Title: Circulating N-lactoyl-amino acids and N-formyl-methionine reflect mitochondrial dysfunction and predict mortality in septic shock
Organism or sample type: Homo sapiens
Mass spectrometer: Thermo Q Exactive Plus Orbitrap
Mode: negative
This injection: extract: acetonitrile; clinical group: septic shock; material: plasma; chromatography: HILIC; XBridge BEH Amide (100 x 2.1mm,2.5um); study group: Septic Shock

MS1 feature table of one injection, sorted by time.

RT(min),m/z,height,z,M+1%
3.74,186.114,1.9e5,-,-
3.74,297.048,1.8e5,-,-
3.74,159.103,1.7e5,-,-
3.74,112.015,1.6e5,-,-
3.74,201.035,1.4e5,-,-
3.74,121.033,1.4e5,-,-
3.74,157.062,1.2e5,-,-
3.74,605.147,8.8e4,-,-
3.74,121.044,8.8e4,-,-
3.74,269.212,8.3e4,-,-
3.74,157.051,7.8e4,-,-
3.74,91.051,7.8e4,-,-
3.74,305.151,7.3e4,-,-
3.74,156.030,6.9e4,-,-
3.76,234.081,1.2e6,-,-
3.76,303.053,1.1e6,-,-
3.76,73.030,1.0e6,-,-
3.76,159.030,9.0e5,-,-
3.76,90.019,8.4e5,-,-
3.76,93.997,7.7e5,-,-
3.76,129.056,7.2e5,-,-
3.76,115.040,6.9e5,-,-
3.76,213.058,6.9e5,-,-
3.76,167.046,6.4e5,-,-
3.76,144.030,6.4e5,-,-
3.76,253.083,6.2e5,-,-
3.76,549.235,5.9e5,-,-
3.76,111.045,5.4e5,-,-
3.76,103.037,5.3e5,-,-
3.76,260.096,4.9e5,-,-
3.76,204.070,4.6e5,-,-
3.76,251.040,4.6e5,-,-
3.76,137.001,4.5e5,-,-
3.76,202.109,4.4e5,-,-
3.76,275.023,4.3e5,-,-
3.76,108.046,3.3e5,-,-
3.76,249.061,2.6e5,-,-
3.76,103.076,2.6e5,-,-
3.76,306.072,2.6e5,-,-
3.76,83.014,2.4e5,-,-
3.76,103.045,2.2e5,-,-
3.76,84.009,2.2e5,-,-
3.76,231.068,2.2e5,-,-
3.76,302.057,2.1e5,-,-
3.76,115.004,2.1e5,-,-
3.76,259.987,2.0e5,-,-
3.76,284.991,1.7e5,-,-
3.76,118.059,1.7e5,-,-
3.76,408.133,1.6e5,-,-
3.76,429.159,1.4e5,-,-
3.76,359.135,1.3e5,-,-
3.76,103.036,1.2e5,-,-
3.76,259.130,1.2e5,-,-
3.76,509.276,1.2e5,-,-
3.76,88.041,1.1e5,-,-
3.76,110.025,1.1e5,-,-
3.76,143.071,1.1e5,-,-
3.76,134.865,1.1e5,-,-
3.76,122.025,9.9e4,-,-
3.76,263.249,9.4e4,-,-
3.76,185.097,9.3e4,-,-
3.76,124.040,8.7e4,-,-
3.76,114.056,8.6e4,-,-
3.76,277.110,8.4e4,-,-
3.78,222.044,6.7e5,-,-
3.78,305.055,6.4e5,-,-
3.78,158.046,5.0e5,-,-
3.78,232.029,4.8e5,-,-
3.78,471.060,4.3e5,1,18
3.78,187.061,4.0e5,-,-
3.78,266.104,3.7e5,-,-
3.78,276.018,3.5e5,-,-
3.78,164.023,3.2e5,-,-
3.78,421.126,2.8e5,-,-
3.78,321.156,2.4e5,-,-
3.78,287.123,2.0e5,-,-
3.78,307.052,1.9e5,-,-
3.78,110.036,1.6e5,-,-
3.78,112.040,1.5e5,-,-
3.78,328.998,1.5e5,-,-
3.78,220.887,7.7e4,-,-
3.80,235.027,8.0e5,2,21
3.80,100.004,3.7e5,-,-
3.80,253.145,3.3e5,-,-
3.80,311.995,3.2e5,-,-
3.80,150.056,2.3e5,-,-
3.80,107.050,2.1e5,-,-
3.80,337.058,1.9e5,-,-
3.80,206.017,1.6e5,-,-
3.80,305.105,1.3e5,-,-
3.80,325.166,1.2e5,-,-
3.80,137.036,1.1e5,-,-
3.80,171.103,7.8e4,-,-
3.81,251.094,9.7e5,-,-
3.81,113.024,7.2e5,-,-
3.81,236.103,7.1e5,-,-
3.81,207.014,7.1e5,-,-
3.81,232.087,6.0e5,-,-
3.81,147.047,4.4e5,-,-
3.81,136.040,4.2e5,-,-
3.81,163.007,3.6e5,-,-
3.81,168.041,3.6e5,-,-
3.81,315.042,2.8e5,-,-
3.81,250.098,2.4e5,-,-
3.81,226.023,1.9e5,-,-
3.81,235.106,1.4e5,-,-
3.81,173.093,1.3e5,-,-
3.81,333.022,1.3e5,-,-
3.81,381.132,1.0e5,-,-
3.81,323.116,9.8e4,-,-
3.81,168.832,8.5e4,-,-
3.81,158.939,7.6e4,-,-
3.83,96.970,9.0e5,-,-
3.83,121.051,8.4e5,-,-
3.83,197.046,8.3e5,-,-
3.83,214.997,6.2e5,-,-
3.83,162.843,6.2e5,-,-
3.83,208.935,6.2e5,-,-
3.83,319.998,5.6e5,-,-
3.83,175.025,5.6e5,-,-
3.83,164.840,5.6e5,-,-
3.83,152.884,5.2e5,-,-
3.83,738.762,5.1e5,-,-
3.83,150.887,4.8e5,-,-
3.83,355.068,4.2e5,-,-
3.83,268.801,3.8e5,-,-
3.83,227.104,3.7e5,-,-
3.83,184.062,3.6e5,-,-
3.83,220.971,3.5e5,-,-
3.83,201.027,3.3e5,-,-
3.83,539.250,3.3e5,-,-
3.83,495.224,3.3e5,-,-
3.83,242.044,3.2e5,-,-
3.83,270.798,3.0e5,-,-
3.83,259.013,2.9e5,-,-
3.83,210.842,2.8e5,-,-
3.83,193.072,2.8e5,-,-
3.83,96.960,2.8e5,-,-
3.83,210.932,2.7e5,-,-
3.83,115.015,2.4e5,-,-
3.83,151.040,2.4e5,-,-
3.83,266.804,2.4e5,-,-
3.83,130.087,2.4e5,-,-
3.83,277.145,2.3e5,-,-
3.83,158.021,2.1e5,-,-
3.83,238.072,2.1e5,-,-
3.83,261.089,2.1e5,-,-
3.83,166.835,2.0e5,-,-
3.83,204.088,2.0e5,-,-
3.83,208.845,1.9e5,-,-
3.83,154.881,1.9e5,-,-
3.83,243.160,1.9e5,-,-
3.83,343.995,1.8e5,-,-
3.83,273.092,1.7e5,-,-
3.83,179.056,1.6e5,-,-
3.83,212.840,1.6e5,-,-
3.83,196.986,1.3e5,-,-
3.83,457.102,1.3e5,-,-
3.83,219.037,1.3e5,-,-
3.83,190.018,1.2e5,-,-
3.83,371.105,1.2e5,-,-
3.83,503.086,1.2e5,-,-
3.83,284.775,1.2e5,-,-
3.83,248.064,1.1e5,-,-
3.83,164.056,1.0e5,-,-
3.83,236.077,9.5e4,-,-
3.83,173.046,9.4e4,-,-
3.83,244.041,9.0e4,-,-
3.83,275.036,7.4e4,-,-
3.83,229.997,7.3e4,-,-
3.85,101.061,1.2e6,-,-
3.85,253.093,1.0e6,1,11
3.85,612.763,7.9e5,-,-
3.85,481.887,6.6e5,1,15
3.85,312.948,5.1e5,-,-
3.85,193.035,5.1e5,-,-
3.85,213.017,4.6e5,-,-
3.85,160.936,3.4e5,-,-
3.85,98.967,3.4e5,-,-
3.85,159.024,3.0e5,-,-
3.85,193.046,2.8e5,-,-
3.85,259.023,2.6e5,-,-
3.85,267.074,2.4e5,-,-
3.85,201.113,2.4e5,-,-
3.85,597.365,2.2e5,-,-
3.85,321.064,2.1e5,-,-
3.85,126.909,1.8e5,-,-
3.85,235.069,1.3e5,-,-
3.85,190.036,1.3e5,-,-
3.85,179.038,1.2e5,-,-
3.85,166.984,1.0e5,-,-
3.85,162.023,1.0e5,-,-
3.85,337.041,7.8e4,-,-
3.85,186.077,7.3e4,-,-
3.87,135.895,9.6e5,-,-
3.87,157.027,8.6e5,-,-
3.87,132.900,4.5e5,-,-
3.87,307.119,3.9e5,-,-
3.87,137.892,3.3e5,-,-
3.87,216.051,2.5e5,-,-
